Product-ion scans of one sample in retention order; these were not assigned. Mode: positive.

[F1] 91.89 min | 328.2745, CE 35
94.9771: 2.0
97.0300: 3.2
109.0684: 3.2
110.9725: 4.2
123.1671: 2.1
129.0672: 9.8
129.9879: 2.3
131.0313: 2.4
137.0743: 2.0
141.0737: 3.0
143.0245: 4.9
145.0191: 2.6
155.0232: 8.3
156.0167: 1.9
168.9926: 3.1
171.1606: 2.4
197.0693: 2.2
199.1619: 3.7
211.1330: 1.9
213.0218: 11.7
214.0912: 6.3
227.2271: 7.0
228.2257: 6.0
239.1929: 2.8
241.2176: 2.6
249.2227: 8.5
250.3005: 7.5
267.1478: 2.1
281.1942: 4.8
282.3152: 4.2
291.3297: 5.3
292.2070: 3.2
299.2625: 3.9
300.3432: 4.2
309.2443: 87.0
310.3431: 100.0

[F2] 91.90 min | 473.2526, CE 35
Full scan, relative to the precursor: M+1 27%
165.0803: 36.4
191.1256: 36.8
193.1340: 97.9
203.1958: 59.9
213.0763: 39.0
217.1705: 53.7
226.0964: 41.6
227.1479: 61.5
229.1355: 33.0
231.2583: 39.0
243.1207: 35.0
245.1395: 73.9
247.1899: 64.3
248.1515: 48.3
269.1934: 57.0
273.1426: 66.4
274.2307: 33.6
286.2386: 77.8
287.2377: 57.6
296.2223: 88.1
297.2439: 68.4
311.3261: 61.3
314.2408: 73.1
315.3300: 66.4
325.1765: 50.0
339.2314: 64.8
340.2485: 100.0
341.1954: 32.6
353.2488: 47.0
363.3361: 39.9
367.2767: 40.9
368.2529: 55.7
377.3283: 36.2
381.2984: 79.9
392.2620: 37.3
410.3415: 36.3

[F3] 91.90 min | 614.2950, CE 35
251.3081: 15.2
282.7424: 33.2
308.7778: 10.6
311.3090: 23.1
323.2452: 23.3
331.2442: 18.8
387.4089: 10.4
403.2569: 11.6
441.2902: 15.5
465.4243: 10.9
476.2656: 9.7
481.7200: 15.5
483.4500: 14.7
485.7858: 12.2
509.2970: 9.5
526.1890: 20.9
530.8397: 10.0
531.5878: 10.5
535.4083: 9.8
545.5473: 11.9
547.4194: 11.1
551.7786: 11.6
553.6500: 14.2
555.3621: 12.8
556.5054: 16.5
564.5303: 16.7
567.5892: 26.1
568.4380: 17.0
569.7696: 11.8
573.0740: 9.7
579.6849: 10.0
581.4761: 20.4
582.3889: 17.8
595.1871: 64.9
596.4281: 100.0
597.3196: 17.7

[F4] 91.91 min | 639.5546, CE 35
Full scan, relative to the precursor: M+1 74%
309.1901: 4.6
312.0196: 4.2
369.3961: 11.1
371.3293: 24.2
373.2347: 5.7
386.4768: 7.1
387.2786: 13.3
389.1874: 56.2
393.1185: 6.1
406.8619: 39.7
409.2645: 4.2
439.2237: 5.4
443.1615: 4.3
447.2967: 4.1
453.4395: 5.0
467.3570: 5.5
469.2147: 4.9
473.4412: 4.2
479.3295: 6.8
495.4100: 5.3
539.3537: 5.5
551.4385: 6.6
553.4398: 6.6
565.7097: 5.0
571.6669: 6.0
579.3575: 7.5
581.5902: 7.4
582.6304: 4.7
585.4672: 4.4
593.5605: 9.1
602.1906: 6.3
603.3354: 6.5
611.6448: 17.9
620.6577: 19.8
621.6729: 100.0
622.5690: 5.6

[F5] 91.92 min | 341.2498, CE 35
121.0468: 2.8
135.0474: 3.5
143.0583: 4.0
151.1221: 2.4
152.0639: 2.7
159.0172: 2.1
163.0506: 1.7
164.9361: 3.5
167.0802: 3.4
169.0973: 3.5
172.9544: 3.7
175.0257: 2.0
189.0464: 2.1
191.1270: 6.0
203.0394: 2.4
205.1040: 1.8
215.0427: 2.7
217.1932: 2.1
219.1712: 2.0
223.1663: 2.3
228.0779: 8.7
229.1210: 17.0
230.1151: 1.7
233.0786: 4.3
243.1067: 3.2
247.1147: 18.2
248.1217: 2.0
265.1123: 2.2
295.2084: 3.3
297.2778: 2.0
298.1679: 1.7
299.3154: 1.8
305.2858: 7.4
313.2605: 3.6
323.2510: 100.0
324.1295: 1.8

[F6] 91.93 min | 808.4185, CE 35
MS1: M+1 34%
269.0903: 4.2
295.1851: 4.4
301.3715: 5.2
370.3560: 3.4
419.3911: 3.2
448.8331: 3.0
478.4075: 3.0
483.3864: 4.9
496.5441: 16.6
499.6016: 3.0
500.7066: 6.3
517.1404: 3.6
540.6179: 6.0
558.5856: 10.1
584.6685: 4.2
599.9000: 3.4
612.5491: 8.9
630.5966: 2.8
643.5833: 4.3
646.4394: 4.1
649.5073: 4.2
661.4844: 9.3
679.2394: 11.4
687.5017: 7.0
689.5963: 4.2
705.4831: 4.3
715.5026: 22.4
733.4094: 16.7
746.5738: 4.4
747.6954: 3.3
762.0313: 3.0
772.4557: 5.8
775.6683: 3.1
776.6949: 5.4
789.8032: 12.9
790.5321: 100.0

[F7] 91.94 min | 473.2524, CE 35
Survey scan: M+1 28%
164.9900: 39.2
175.0347: 38.6
193.1734: 100.0
199.2072: 47.8
203.1266: 65.8
217.1108: 58.3
226.1340: 38.8
227.0963: 41.1
229.1489: 44.8
245.2245: 78.7
246.1299: 50.7
247.2242: 58.7
248.2266: 47.0
255.0895: 40.9
269.2573: 50.3
273.2324: 74.2
274.2343: 45.3
286.2712: 89.6
287.2515: 58.7
296.2550: 84.4
297.1769: 61.2
299.2101: 40.6
311.2705: 51.8
312.2232: 45.8
314.3587: 89.8
315.2753: 94.9
339.3887: 65.9
340.2684: 99.9
341.2356: 42.2
353.3380: 40.4
363.2531: 41.1
368.3274: 54.3
381.3496: 59.2
382.3422: 45.3
455.3087: 38.6
456.4029: 61.8

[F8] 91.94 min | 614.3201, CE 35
253.2956: 20.8
283.2943: 35.9
284.2678: 14.5
306.3758: 11.8
341.2603: 12.9
377.2788: 10.4
391.4518: 10.9
411.4491: 11.9
426.3394: 10.1
428.1848: 10.7
439.3046: 10.5
441.1013: 15.5
443.0042: 10.7
449.3191: 15.1
470.2020: 13.0
481.4401: 12.0
483.2176: 27.7
489.5132: 11.7
525.3070: 10.1
535.5121: 22.3
546.9612: 12.5
553.5001: 28.3
554.3569: 10.2
555.4867: 10.2
557.7585: 18.0
565.5145: 13.0
567.2682: 34.2
568.0341: 54.7
573.0979: 11.4
578.8556: 23.1
582.3115: 18.9
585.1635: 25.8
595.5551: 100.0
596.5310: 34.5
597.5201: 10.6
605.4758: 10.8

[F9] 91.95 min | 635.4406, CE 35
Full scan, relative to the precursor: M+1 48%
314.3707: 1.3
391.3755: 1.2
409.3338: 1.2
425.3108: 100.0
426.3272: 35.2
462.6620: 1.3
494.5035: 8.4
495.5833: 1.8
547.4029: 1.4
551.4099: 1.9
561.3151: 1.7
575.1130: 2.6
576.7401: 1.1
577.6458: 1.2
591.5844: 1.7
592.4820: 1.8
603.4006: 1.1
617.4896: 13.6
618.5040: 8.1
619.5418: 1.7

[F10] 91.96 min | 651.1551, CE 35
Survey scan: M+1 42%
271.0723: 100.0
313.0984: 1.5
364.6649: 1.7
369.2396: 1.6
385.1920: 1.7
401.3865: 2.2
403.2252: 2.2
423.3503: 3.1
424.3564: 8.7
431.3474: 1.8
433.1439: 4.4
434.4339: 1.4
475.1168: 2.6
477.4202: 1.4
479.4095: 1.7
483.3262: 1.6
501.2825: 1.3
509.5447: 6.3
519.2584: 62.3
564.6758: 2.4
565.3968: 6.7
577.5543: 2.4
590.5505: 1.6
591.3380: 1.6
600.5518: 1.3
601.3268: 1.4
604.7598: 1.3
607.6503: 1.4
614.4622: 1.7
615.2108: 3.9
618.2634: 22.1
619.0911: 3.8
621.6456: 1.3
622.3267: 1.4
632.5151: 12.0
633.5178: 7.3

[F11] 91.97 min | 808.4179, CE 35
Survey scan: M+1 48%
329.3067: 3.3
401.1778: 2.6
412.6688: 2.3
426.2433: 2.5
473.7522: 2.3
483.5131: 3.4
484.6721: 3.7
496.5944: 17.0
500.4310: 4.2
501.6539: 5.4
521.5041: 2.9
539.7714: 2.6
540.5100: 4.5
557.8797: 2.6
558.6941: 4.7
566.4670: 3.7
612.3724: 9.9
630.4586: 6.0
643.4665: 4.0
647.5162: 2.4
661.4774: 13.0
669.7653: 2.9
678.5179: 2.8
679.4523: 2.7
687.5936: 3.9
705.5893: 2.4
714.9917: 6.9
715.6966: 13.3
731.5460: 2.6
733.3841: 10.3
746.6190: 5.0
762.3381: 3.1
772.6336: 7.4
776.6572: 3.0
789.0320: 4.7
790.4366: 100.0

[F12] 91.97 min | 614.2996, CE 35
282.2807: 23.4
283.3076: 21.0
287.0913: 15.4
288.3162: 15.4
351.2254: 9.6
357.2116: 8.8
373.1519: 12.4
402.4073: 9.2
405.0394: 9.8
429.1166: 12.5
467.1528: 10.4
481.1181: 12.2
495.4181: 9.9
509.5592: 13.1
511.3068: 11.4
523.2056: 11.2
525.2670: 12.6
535.7665: 9.6
553.5775: 32.4
554.5327: 23.3
555.5200: 11.1
557.6606: 12.2
560.9791: 11.5
565.0916: 11.1
567.4650: 48.0
568.4421: 20.8
570.5071: 10.3
577.3456: 16.0
578.2902: 10.9
579.9212: 11.2
583.5726: 19.7
585.9539: 19.1
595.5101: 100.0
596.5173: 62.7
597.2136: 34.4
604.6071: 19.4

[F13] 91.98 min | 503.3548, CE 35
149.1497: 6.3
181.0438: 4.6
281.1209: 17.8
297.3081: 6.2
313.2606: 7.6
327.2490: 7.3
331.2539: 23.1
335.3860: 9.3
341.0029: 7.9
357.1879: 9.3
359.3902: 6.2
369.4477: 5.0
389.4528: 30.3
390.4347: 7.0
401.1504: 7.8
403.4047: 5.6
413.4290: 4.5
415.2342: 17.1
421.3438: 5.7
427.1382: 5.6
429.1080: 10.0
431.4745: 8.6
441.5227: 5.1
442.9050: 7.9
443.8379: 12.3
445.3929: 16.1
447.3880: 5.4
454.1656: 4.7
457.2777: 6.5
459.4846: 9.2
471.4262: 20.3
475.3187: 8.4
484.5185: 22.1
485.3311: 100.0
486.1345: 10.7
487.1497: 4.8

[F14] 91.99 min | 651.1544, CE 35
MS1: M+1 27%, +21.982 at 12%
224.9538: 2.1
271.1306: 100.0
313.1359: 1.9
323.0577: 1.6
401.3939: 2.3
403.3881: 1.8
409.3563: 2.8
419.2708: 1.4
423.5104: 5.1
433.2158: 5.0
447.0566: 1.4
463.5178: 1.3
475.2133: 1.8
508.8472: 1.6
509.5633: 6.9
519.1630: 64.2
521.5087: 1.6
522.4270: 1.5
549.4171: 1.5
559.5364: 1.3
561.3112: 1.4
565.1613: 3.8
588.5358: 1.6
589.4687: 2.1
590.6752: 1.3
591.5150: 2.4
593.5888: 1.3
604.3464: 1.4
605.1540: 3.4
606.0046: 1.3
607.4210: 3.6
614.8098: 4.1
618.3160: 17.0
619.4265: 2.7
632.5920: 13.9
633.6924: 7.6

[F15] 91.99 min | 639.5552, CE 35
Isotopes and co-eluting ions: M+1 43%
204.9396: 6.1
231.2475: 6.8
277.1442: 8.3
368.2554: 5.4
369.3612: 7.8
371.3951: 16.4
379.2534: 6.4
386.6849: 11.4
387.2952: 24.5
389.4114: 74.3
393.2896: 7.7
397.6977: 5.7
404.7781: 6.2
406.8807: 41.8
412.2125: 5.6
427.5009: 8.8
479.1505: 8.5
491.4340: 6.7
495.3722: 5.4
516.4138: 6.8
527.4525: 5.8
553.4675: 8.1
579.4714: 7.4
580.8961: 7.3
581.7421: 10.0
591.8195: 5.8
593.3441: 9.2
595.3521: 8.5
603.6232: 7.0
607.4422: 10.2
611.6579: 33.5
620.5917: 12.0
621.5365: 100.0
622.6639: 10.7
630.3190: 6.6
637.9645: 5.5

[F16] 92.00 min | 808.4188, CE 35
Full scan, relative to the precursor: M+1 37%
273.9334: 3.6
329.2318: 3.7
367.3848: 3.8
386.1543: 4.9
402.1288: 3.9
403.2700: 5.7
483.4187: 9.6
495.3928: 4.7
496.5723: 29.2
500.4700: 8.3
514.9023: 3.6
515.5450: 12.0
517.5100: 8.0
537.3232: 5.0
540.8042: 4.3
558.5441: 10.3
568.4810: 3.7
584.6883: 6.6
612.5489: 4.7
630.5543: 9.7
641.4571: 4.9
643.5353: 4.8
644.6902: 5.5
646.3384: 8.2
661.6017: 16.7
679.2009: 9.9
687.1789: 9.2
705.5481: 4.7
715.5991: 20.0
728.6362: 4.7
733.5417: 7.6
746.4665: 6.0
772.5353: 3.8
776.4811: 6.0
789.4589: 20.1
790.5041: 100.0

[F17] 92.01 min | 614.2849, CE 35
262.1108: 9.5
282.3153: 35.9
283.3246: 32.2
307.3154: 9.3
319.3778: 10.3
335.3402: 10.0
339.1536: 11.2
353.1391: 22.5
386.4305: 14.6
393.2944: 11.0
411.1799: 9.1
412.3146: 9.0
435.3419: 11.7
441.4512: 22.0
452.0636: 10.9
477.3373: 10.6
481.5819: 11.3
509.5731: 11.3
540.1127: 12.6
551.4811: 9.5
552.9003: 13.4
555.3597: 19.1
560.5648: 12.9
564.5366: 9.1
565.3271: 11.1
568.3152: 55.0
569.3021: 17.5
570.3651: 21.3
579.3235: 13.5
581.3140: 29.1
585.3300: 12.0
590.8423: 9.1
595.3884: 100.0
596.4926: 87.3
597.4140: 23.0
598.4345: 10.5

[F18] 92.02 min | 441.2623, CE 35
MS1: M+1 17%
193.0459: 2.1
213.2016: 3.7
223.0993: 1.4
235.1599: 1.6
237.2470: 2.1
239.1296: 4.5
241.1333: 2.1
251.1185: 2.3
253.2097: 1.9
257.1393: 1.6
259.1316: 1.8
267.2436: 2.3
269.3196: 3.9
295.2385: 3.1
297.3319: 12.5
299.2916: 1.8
311.3449: 1.8
315.2784: 6.7
325.1769: 1.6
337.2477: 1.5
340.2672: 2.0
353.3304: 1.4
377.2715: 1.8
381.3106: 3.0
382.1692: 2.1
383.3285: 2.3
394.7025: 2.3
395.3678: 5.8
396.3945: 2.5
397.3246: 1.5
405.3205: 8.9
407.3037: 100.0
409.4573: 2.1
422.3885: 8.6
423.3496: 29.2
424.1974: 15.7

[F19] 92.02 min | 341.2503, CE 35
122.9857: 1.4
135.0756: 2.4
143.0061: 1.7
149.1161: 1.6
151.1134: 3.5
152.1004: 2.4
157.0707: 2.1
159.0003: 1.7
165.0250: 3.3
167.0964: 3.2
169.0714: 3.0
173.0422: 3.0
175.0561: 2.6
177.1077: 2.0
183.0785: 2.0
187.0684: 1.9
191.0623: 6.3
197.0729: 1.6
203.1227: 2.6
205.0980: 3.0
215.2712: 2.0
217.2169: 1.7
228.0820: 5.6
229.0274: 9.9
233.1379: 2.4
241.1263: 1.4
245.1888: 1.4
247.1115: 10.7
283.2298: 1.7
295.1793: 3.0
297.1314: 1.4
299.2740: 2.1
305.2771: 6.3
313.3082: 3.8
323.2459: 100.0
325.1205: 1.5

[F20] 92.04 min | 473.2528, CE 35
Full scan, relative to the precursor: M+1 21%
159.0267: 38.5
175.0815: 35.3
193.2307: 82.4
199.1124: 44.2
203.2020: 51.4
213.1327: 39.4
217.1610: 38.7
227.1200: 46.8
245.1451: 65.4
247.1322: 45.2
248.0595: 40.9
255.1837: 46.9
269.2989: 43.3
273.1510: 55.5
286.1868: 42.7
287.2482: 61.6
296.2642: 95.2
297.3709: 41.1
299.2445: 43.1
311.2216: 37.5
314.2101: 72.6
315.3162: 45.8
325.2589: 46.6
329.2871: 42.8
339.2318: 46.9
340.2169: 70.1
347.2982: 34.2
349.1389: 41.6
363.3897: 41.1
367.2375: 43.3
368.3501: 38.8
381.4295: 59.9
427.3626: 36.8
437.2735: 45.4
454.4711: 46.3
455.3164: 100.0

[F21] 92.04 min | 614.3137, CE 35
279.2537: 9.0
347.2460: 10.1
357.1572: 13.5
367.3316: 12.8
369.3602: 8.8
371.3276: 15.3
409.3235: 9.1
415.2995: 8.9
428.1815: 9.1
441.3957: 13.7
463.3722: 8.7
482.2827: 14.8
483.3103: 22.3
515.3256: 9.0
524.7032: 9.9
530.8017: 11.9
545.7117: 10.5
549.6614: 11.8
550.7145: 11.5
553.2228: 10.8
554.3726: 13.5
555.4232: 23.4
567.5458: 19.0
568.3505: 47.5
569.5640: 13.9
570.6400: 19.8
577.5602: 14.8
578.3509: 9.4
579.2679: 9.6
580.4827: 13.0
582.4146: 16.0
585.5345: 16.6
595.4473: 100.0
596.5320: 33.2
597.4570: 17.8
604.9219: 12.5

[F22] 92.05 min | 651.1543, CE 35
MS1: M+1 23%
210.9052: 1.2
271.1118: 100.0
307.3211: 1.4
349.2358: 1.2
375.2725: 1.3
385.3693: 1.5
392.3714: 1.3
403.2936: 2.9
406.4349: 1.3
409.2936: 1.6
423.3359: 3.9
424.4133: 5.6
433.1397: 7.4
461.3842: 1.2
475.3411: 2.5
478.4902: 1.1
505.2544: 1.5
508.3792: 1.4
509.5106: 11.5
519.1589: 60.8
521.3952: 1.5
538.1783: 1.3
563.5596: 1.7
565.2587: 4.4
589.6223: 2.0
591.4836: 2.3
593.5568: 2.0
605.5486: 1.9
606.6620: 1.8
607.4920: 3.3
614.6902: 2.2
615.4315: 1.6
617.6262: 2.1
618.3939: 8.6
632.4361: 9.8
633.4109: 14.5

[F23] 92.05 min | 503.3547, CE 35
177.0484: 4.4
221.1940: 4.4
255.0533: 7.8
273.2862: 11.6
281.0562: 15.2
311.2171: 4.4
328.9320: 4.6
331.3391: 18.2
335.3952: 16.9
340.3897: 4.8
355.2888: 6.5
358.2047: 3.9
363.3011: 5.4
369.3067: 14.3
385.3641: 4.1
387.3008: 7.6
389.4051: 31.1
390.3470: 9.0
403.2198: 9.9
405.3532: 4.4
410.9530: 4.3
415.4419: 7.9
421.4213: 6.0
443.4131: 9.4
445.4896: 11.4
447.4097: 19.6
453.2899: 4.8
456.8832: 4.4
459.1805: 19.1
461.1913: 4.1
467.2040: 11.8
471.4049: 7.3
475.3176: 7.1
482.4415: 4.8
485.3620: 100.0
486.3772: 7.6

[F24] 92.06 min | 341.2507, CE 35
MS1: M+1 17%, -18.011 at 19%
107.0223: 1.7
108.9420: 2.0
121.0590: 2.6
135.1051: 3.6
142.9366: 1.9
151.1231: 2.6
152.0466: 1.3
157.0934: 2.7
165.1597: 2.1
167.0798: 2.5
169.1411: 3.0
173.0941: 4.4
183.1848: 1.7
187.1194: 3.5
189.1429: 2.5
191.2003: 6.3
203.0069: 2.8
205.1748: 3.0
209.0363: 1.5
214.9489: 1.7
217.0892: 2.2
219.1759: 1.8
227.9881: 5.6
229.0578: 7.1
232.9688: 2.7
243.1585: 2.0
245.2286: 3.4
247.1660: 11.2
257.2673: 1.4
265.1716: 1.4
285.2043: 1.6
295.0977: 3.2
299.3076: 2.1
305.3301: 4.5
313.1725: 3.6
323.2398: 100.0

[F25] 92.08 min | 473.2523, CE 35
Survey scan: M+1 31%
158.8051: 20.4
171.0544: 24.7
191.1984: 20.3
193.1515: 42.4
197.0566: 20.2
199.1213: 22.6
201.0797: 30.7
227.1437: 30.1
245.1072: 55.6
247.2000: 24.9
254.7304: 21.5
269.2148: 30.0
273.1413: 42.2
286.2723: 24.7
287.1761: 24.5
293.1956: 23.3
296.3131: 58.4
297.2360: 23.1
307.2754: 31.5
311.2338: 50.0
314.3153: 32.9
315.3193: 43.1
325.2679: 21.5
329.1992: 29.5
339.0893: 47.8
340.2423: 58.5
353.2592: 28.2
363.2054: 24.0
381.4299: 29.6
391.4808: 24.8
403.3724: 32.2
423.4953: 23.9
427.4348: 29.3
437.2998: 31.8
454.3808: 59.1
455.3553: 100.0

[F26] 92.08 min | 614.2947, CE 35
255.2572: 17.0
267.1520: 25.6
281.9260: 18.5
282.9080: 26.7
357.2999: 23.6
369.2172: 29.7
379.0262: 14.5
410.3032: 22.2
418.3362: 16.2
424.8799: 18.2
433.2470: 15.6
440.1537: 21.9
441.4051: 15.8
465.3091: 20.4
471.3936: 18.9
482.0475: 20.3
482.6928: 18.8
483.5169: 16.3
484.3751: 16.3
486.4920: 20.2
525.3536: 23.9
527.2759: 17.0
539.3445: 27.1
553.5105: 25.5
555.5875: 33.7
564.5189: 27.1
567.5932: 36.3
568.2961: 64.0
569.6523: 37.3
573.4689: 28.3
577.4308: 14.9
579.2504: 28.1
595.4422: 73.7
596.4985: 100.0
597.4402: 44.8
605.0649: 19.7

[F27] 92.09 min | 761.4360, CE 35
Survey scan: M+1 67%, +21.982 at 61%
287.2182: 1.3
291.0584: 1.6
348.2632: 1.8
352.4265: 1.6
355.3336: 1.7
365.3609: 2.5
392.3540: 2.4
409.3539: 100.0
434.2957: 3.5
484.2278: 1.4
505.3358: 1.7
506.4000: 2.6
517.4238: 1.3
547.4172: 2.7
563.6042: 6.9
565.5226: 3.2
581.0679: 1.3
583.4123: 2.3
589.4792: 1.8
599.4991: 1.4
615.3429: 1.9
619.6832: 2.5
620.8117: 1.6
631.3934: 2.1
689.8268: 1.6
700.0126: 1.2
701.3387: 2.3
703.3185: 1.7
715.7587: 3.3
716.4587: 1.8
717.4423: 1.7
725.2338: 2.6
732.5027: 1.9
742.7089: 5.4
743.6690: 16.2
744.6707: 7.8

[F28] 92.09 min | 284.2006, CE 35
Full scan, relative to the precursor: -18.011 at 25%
95.1122: 3.2
122.0787: 3.6
129.9832: 20.5
131.1149: 3.4
144.0552: 3.2
155.9954: 34.4
157.0746: 100.0
158.0467: 15.4
160.0954: 3.2
164.0868: 3.3
168.0665: 6.0
170.1007: 3.4
171.1859: 5.6
172.1110: 8.3
173.1133: 3.2
174.1208: 2.9
182.1430: 2.8
184.0637: 5.7
185.0966: 5.4
186.1444: 14.5
187.0647: 2.6
198.1670: 5.0
199.0524: 9.3
200.1310: 15.0
212.2409: 4.6
213.2210: 5.0
214.1377: 6.1
242.2368: 7.5
247.2623: 2.9
248.2705: 29.6
249.3048: 4.0
255.2688: 3.9
256.2039: 54.4
265.1838: 4.9
266.1916: 46.7
267.1963: 12.9

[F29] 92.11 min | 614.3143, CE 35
221.2271: 10.4
263.0414: 9.9
282.3434: 22.9
313.3369: 11.8
338.3032: 13.1
354.4302: 11.0
369.3213: 15.8
385.2243: 13.0
414.2437: 12.5
425.2730: 12.6
457.5056: 15.1
467.4450: 18.3
481.5460: 14.7
483.4600: 14.1
485.3951: 11.8
500.5496: 13.8
501.3752: 10.4
509.7772: 10.7
520.2840: 14.7
532.5341: 11.8
542.4594: 11.7
546.6255: 14.7
551.3619: 11.4
553.5864: 23.8
554.3743: 12.2
555.5003: 11.0
567.5762: 30.1
568.4999: 38.3
569.4308: 14.5
573.0340: 16.3
582.7337: 11.4
586.5778: 9.9
595.4023: 100.0
596.4871: 41.9
597.4444: 36.2
605.4206: 12.1

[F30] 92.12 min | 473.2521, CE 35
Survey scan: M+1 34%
193.0318: 42.1
217.1254: 28.3
227.2021: 16.2
245.1602: 26.0
253.1865: 16.3
267.1479: 16.6
269.0397: 17.8
273.2097: 33.7
286.1742: 16.9
287.0931: 16.7
296.2527: 33.5
299.3260: 15.9
307.2266: 18.9
311.2482: 33.7
314.2847: 37.2
315.3004: 15.7
325.1941: 16.9
327.3167: 17.4
329.3518: 18.4
339.2740: 37.4
340.4102: 29.9
353.3536: 17.5
363.1812: 29.4
367.3290: 16.9
375.2345: 16.4
377.2728: 15.8
379.0424: 20.4
381.4599: 21.7
385.3264: 24.3
391.2514: 17.4
403.2966: 27.6
423.4323: 20.8
427.3671: 20.4
437.2877: 28.1
440.5281: 17.0
455.4571: 100.0

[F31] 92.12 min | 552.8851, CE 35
281.1983: 18.0
297.2769: 12.8
307.1975: 13.7
314.3737: 15.1
363.3217: 10.7
371.1278: 13.8
377.4017: 11.2
381.2185: 43.3
387.2317: 13.8
403.2253: 21.0
405.2728: 55.0
407.4338: 18.1
409.6714: 12.8
410.7442: 16.6
418.4514: 12.5
420.9960: 12.9
424.7618: 12.9
437.3547: 15.5
465.5172: 30.7
477.2372: 10.4
478.3622: 12.2
492.2597: 22.5
493.3215: 20.3
494.4318: 15.6
495.3928: 22.0
496.4193: 24.1
503.4594: 33.3
506.3747: 23.4
507.2830: 11.5
508.3918: 12.5
509.4654: 36.1
517.0956: 37.4
523.2137: 18.5
534.2958: 100.0
535.4135: 98.2
538.5816: 11.7

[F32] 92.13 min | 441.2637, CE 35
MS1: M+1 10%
187.1392: 1.0
193.0479: 1.1
213.1701: 4.5
215.0493: 1.2
235.1284: 1.4
237.1807: 1.6
239.1675: 4.7
241.1263: 2.1
253.2601: 2.1
259.2024: 1.2
295.2456: 2.8
296.2674: 1.4
297.2195: 9.6
309.2022: 1.5
311.2740: 1.8
313.2933: 1.8
315.2507: 6.2
363.1774: 1.0
367.1906: 1.2
367.8517: 4.1
377.2909: 1.4
380.3281: 1.0
381.3426: 1.9
383.2836: 2.9
387.3165: 2.1
393.4313: 1.0
395.2004: 4.7
396.2676: 1.4
404.3183: 1.1
405.3233: 6.2
407.2419: 100.0
409.3116: 1.8
422.4478: 6.0
423.3497: 18.6
424.2077: 15.3

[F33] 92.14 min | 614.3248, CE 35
281.0919: 12.6
297.2584: 18.4
305.2242: 13.5
319.1992: 11.0
351.2912: 17.5
357.1834: 14.6
393.2764: 11.8
405.2994: 11.1
425.4029: 14.6
428.3445: 10.4
455.3890: 16.3
483.2541: 21.0
518.4020: 16.5
528.4273: 10.6
537.4572: 18.2
539.4338: 18.2
540.1895: 12.4
542.6392: 12.4
544.8603: 11.4
550.4504: 13.7
551.2733: 12.0
553.3722: 13.7
557.1044: 12.3
565.4742: 18.4
567.6512: 44.4
568.3983: 60.5
569.2814: 29.8
570.7099: 18.3
572.3242: 11.7
577.5200: 10.2
582.6724: 14.2
583.7742: 28.9
585.5005: 11.9
595.4660: 86.4
596.4804: 100.0
597.4741: 33.0

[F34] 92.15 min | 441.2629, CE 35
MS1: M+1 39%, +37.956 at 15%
197.1324: 1.2
213.0611: 3.4
215.0741: 1.5
228.9124: 1.2
239.1564: 3.7
241.2105: 1.4
253.1907: 1.8
259.1246: 1.8
266.9843: 1.4
270.7602: 1.5
293.2812: 1.4
295.2510: 1.3
296.3216: 1.6
297.2875: 11.9
299.0036: 1.7
309.2289: 1.7
311.1679: 2.1
315.2421: 7.3
340.3331: 1.4
350.2834: 1.3
366.4449: 1.2
367.2269: 2.1
367.9437: 3.5
377.2583: 2.2
379.2491: 1.2
381.3458: 2.1
383.3108: 1.5
395.2770: 6.9
396.2863: 2.0
405.3413: 5.4
406.2692: 7.6
407.2801: 100.0
422.4037: 7.6
423.3720: 27.7
424.3002: 14.9
431.7644: 1.4

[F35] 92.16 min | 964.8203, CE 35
411.7887: 7.6
449.3672: 5.4
458.8923: 13.2
486.2870: 6.2
492.3194: 6.3
496.5637: 16.7
520.2981: 5.6
522.7876: 5.6
532.5134: 7.0
555.5665: 8.3
581.4377: 7.2
632.5182: 19.7
634.0533: 5.8
671.7814: 9.1
678.4696: 7.5
697.5895: 5.7
698.7584: 5.4
733.3519: 6.2
734.1685: 9.3
750.8306: 5.7
771.4454: 6.6
783.1885: 10.2
788.8071: 10.8
802.3312: 7.1
823.9316: 8.3
825.4599: 9.1
834.4472: 12.4
852.7339: 5.2
887.9173: 18.9
918.4465: 9.2
920.6154: 21.3
931.5994: 10.0
937.5287: 6.2
941.7244: 9.5
946.6401: 100.0
947.6566: 5.6

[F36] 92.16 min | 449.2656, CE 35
168.8856: 5.1
183.0338: 4.5
234.9724: 3.5
267.1843: 4.3
275.2799: 4.4
277.2739: 7.3
281.2259: 5.0
283.1854: 5.8
286.8972: 3.3
319.2973: 3.7
321.3274: 4.6
330.7664: 3.4
332.0147: 4.1
335.3785: 3.9
337.2472: 17.9
347.2052: 4.7
349.1920: 3.8
361.4166: 3.4
375.4290: 4.7
381.4116: 6.2
385.0653: 5.0
387.2114: 6.0
388.6979: 7.1
389.4520: 7.8
390.1873: 3.9
391.3637: 14.8
403.3475: 7.7
405.4029: 10.8
407.2732: 6.5
408.2116: 4.4
412.1649: 5.1
413.2796: 3.3
417.1375: 4.6
419.3232: 3.4
431.3237: 100.0
432.1449: 4.8

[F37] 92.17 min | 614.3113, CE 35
283.2446: 11.5
293.2390: 7.9
307.2469: 9.2
309.2731: 13.5
311.1545: 9.1
342.0677: 7.3
362.1819: 7.1
389.2096: 10.0
401.9792: 7.2
409.2615: 12.2
421.3173: 8.1
426.5131: 18.5
437.4931: 7.4
455.4468: 10.7
467.3372: 10.8
479.3646: 8.5
483.8664: 12.1
496.5432: 7.3
499.4816: 12.0
525.5718: 11.8
537.2726: 8.7
538.9743: 11.3
539.8161: 9.4
544.2796: 10.1
555.6206: 9.7
567.5485: 19.8
568.3328: 63.4
569.4610: 19.0
570.3953: 9.1
577.3286: 8.8
579.4173: 12.1
581.0417: 7.0
582.1729: 11.3
595.4512: 100.0
596.5379: 57.5
597.3812: 39.5

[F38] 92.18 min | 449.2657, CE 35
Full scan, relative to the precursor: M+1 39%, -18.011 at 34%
140.8936: 2.3
213.1406: 3.1
221.0300: 5.0
245.1194: 7.0
275.1638: 2.5
277.2554: 3.0
281.1444: 2.2
293.2725: 4.6
321.2854: 3.2
333.1772: 2.6
335.3463: 3.1
337.3685: 19.0
349.3870: 7.7
351.2641: 3.3
361.2124: 7.0
363.2604: 2.2
365.1339: 2.2
381.0523: 10.9
387.7941: 7.3
389.3776: 15.6
391.4012: 24.6
393.3773: 4.4
400.3715: 3.1
402.8161: 7.9
403.7784: 4.2
404.4962: 3.4
405.4088: 4.5
408.4564: 3.3
413.4076: 10.7
414.4121: 3.8
416.6577: 3.8
417.4569: 5.5
421.1451: 3.2
431.4082: 100.0
432.4073: 5.8
434.2585: 2.4

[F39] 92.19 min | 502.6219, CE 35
183.0441: 5.3
207.0401: 5.3
226.9369: 8.0
255.1440: 5.5
266.2329: 9.9
273.3368: 6.4
307.3068: 5.7
308.3378: 6.0
318.3825: 5.9
331.2333: 22.9
334.3652: 6.3
335.3800: 12.0
340.4190: 16.8
368.2713: 9.1
369.4098: 8.0
389.3671: 23.6
394.4217: 5.3
398.3680: 6.3
401.9325: 8.3
418.4355: 7.2
427.4835: 8.5
429.5027: 6.1
430.7560: 8.8
441.1422: 7.4
445.1974: 18.4
446.4583: 6.0
448.3632: 13.1
453.3693: 16.8
456.2568: 12.7
458.3966: 9.2
467.4700: 6.3
470.1002: 7.3
471.1877: 13.0
475.5416: 8.4
484.3607: 100.0
485.3812: 52.1

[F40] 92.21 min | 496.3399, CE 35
184.1062: 32.6
253.9192: 1.3
298.7158: 1.2
324.3442: 1.2
370.9831: 1.1
375.2266: 1.0
380.1685: 1.2
384.3571: 1.0
394.4751: 1.3
396.3270: 3.5
406.4933: 1.0
408.3243: 2.4
419.6848: 1.2
421.0972: 1.2
423.4845: 1.3
433.0170: 1.3
438.3215: 2.4
440.1707: 3.5
450.5501: 1.6
452.6952: 1.1
465.3821: 1.5
469.0340: 1.2
478.4173: 100.0
479.2227: 5.5
481.2046: 1.7
487.4839: 2.3

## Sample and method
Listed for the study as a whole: Petroselinum crispum, blank sample
MS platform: LTQ-FT (Thermo Fisher Scientific)
Sample: treatment: cultivation shelf grown; organism: Petroselinum crispum; cultivar: Paramount; tissue: root
Study: LC-MS analysis of parsley
Accession: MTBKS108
